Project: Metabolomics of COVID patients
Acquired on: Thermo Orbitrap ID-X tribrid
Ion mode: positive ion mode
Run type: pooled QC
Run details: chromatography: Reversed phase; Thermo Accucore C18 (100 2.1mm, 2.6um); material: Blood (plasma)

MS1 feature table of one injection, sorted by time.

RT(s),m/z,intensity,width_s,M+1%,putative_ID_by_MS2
843,119.0190,2.9e6,3,-,
843,398.7618,2.1e6,25,-,
844,84.9599,3.7e7,3,-,
844,87.0807,5.9e6,6,-,
845,116.9860,2.1e7,5,-,
845,101.0086,1.2e7,4,-,
846,116.9861,1.6e7,3,-,
847,84.9599,2.5e7,3,-,
847,101.0086,8.7e6,4,9,
853,84.9599,1.3e7,6,-,
854,87.0806,3.8e6,4,-,
854,84.9600,1.9e7,2,-,
855,101.0085,4.8e6,2,2,
855,84.9599,4.5e7,2,-,
855,70.9806,2.3e6,4,-,
856,133.0347,4.4e6,9,3,
856,120.9793,2.3e6,3,-,
857,101.0085,7.1e6,7,12,
859,84.9599,1.1e8,2,-,
860,116.9860,7.3e7,5,-,
860,398.7619,7.4e6,13,51,
860,84.9599,1.2e8,5,1,
860,144.9809,3.3e6,10,-,
860,102.9704,2.2e6,5,-,
861,214.9178,5.8e6,12,3,
861,106.9639,1.9e6,6,-,
861,84.9599,1.2e8,2,1,
861,87.0806,5.3e6,19,-,
862,84.9599,1.2e8,2,1,
862,70.9807,8.1e6,4,1,
862,116.9861,7.6e7,4,-,
864,84.9599,1.2e8,4,-,
864,88.9529,2.6e6,16,-,
866,84.9600,1.3e8,2,-,
866,116.9861,7.7e7,7,0,
866,70.9807,9.2e6,7,-,
866,134.9588,9.1e6,11,-,
866,149.0122,6.1e6,16,-,
866,120.9793,5.4e6,16,1,
866,166.9850,3.8e6,17,3,
866,136.9542,3.3e6,10,-,
867,134.9966,3.4e6,12,2,
867,106.9639,2.6e6,5,-,
868,134.9589,8.1e6,4,2,
868,103.0068,2.2e6,9,-,
869,70.9807,8.4e6,4,-,
870,84.9599,1.1e8,3,-,
870,116.9861,6.8e7,4,-,
870,134.9966,2.8e6,6,-,
871,127.0347,1.3e7,2,-,
871,123.0033,5.7e6,2,-,
872,84.9599,7.4e7,2,-,
872,131.9615,6.8e6,6,-,
872,70.9807,5.4e6,3,-,
872,226.9621,2.3e6,5,3,
872,139.0546,2.1e6,2,-,
872,182.9024,2.1e7,7,1,
872,129.0303,1.4e7,3,2,
872,181.9030,3.3e6,7,-,
873,180.9018,2.3e6,7,-,
874,123.0034,1.2e7,4,2,
874,131.9615,8.2e6,4,2,
874,155.0295,7.7e6,7,3,
874,141.0503,7.1e6,5,3,
874,139.0547,3.0e6,4,2,
874,109.0242,2.1e6,5,-,
874,113.0191,2.0e6,5,-,
874,129.0304,1.5e7,5,2,
874,177.0871,8.1e6,18,6,C6H13N2O4+
874,141.0140,3.5e6,7,1,
874,95.0086,1.9e6,8,-,
875,84.9600,3.0e7,7,-,
876,125.0390,3.6e6,7,2,
876,113.0191,2.1e6,8,-,
877,132.9584,2.5e6,14,-,
878,118.9792,7.1e6,5,-,
880,118.9792,6.7e6,2,3,
880,104.9636,2.4e6,4,-,
881,163.9768,1.4e7,13,2,
882,104.9636,2.5e6,10,1,
883,84.9600,1.3e7,2,-,
883,127.0348,5.1e6,5,-,
884,349.0176,2.1e6,12,12,
886,84.9599,1.2e7,6,-,
890,116.9861,3.3e6,5,-,
892,84.9599,9.4e6,9,-,
899,84.9600,8.6e6,2,-,
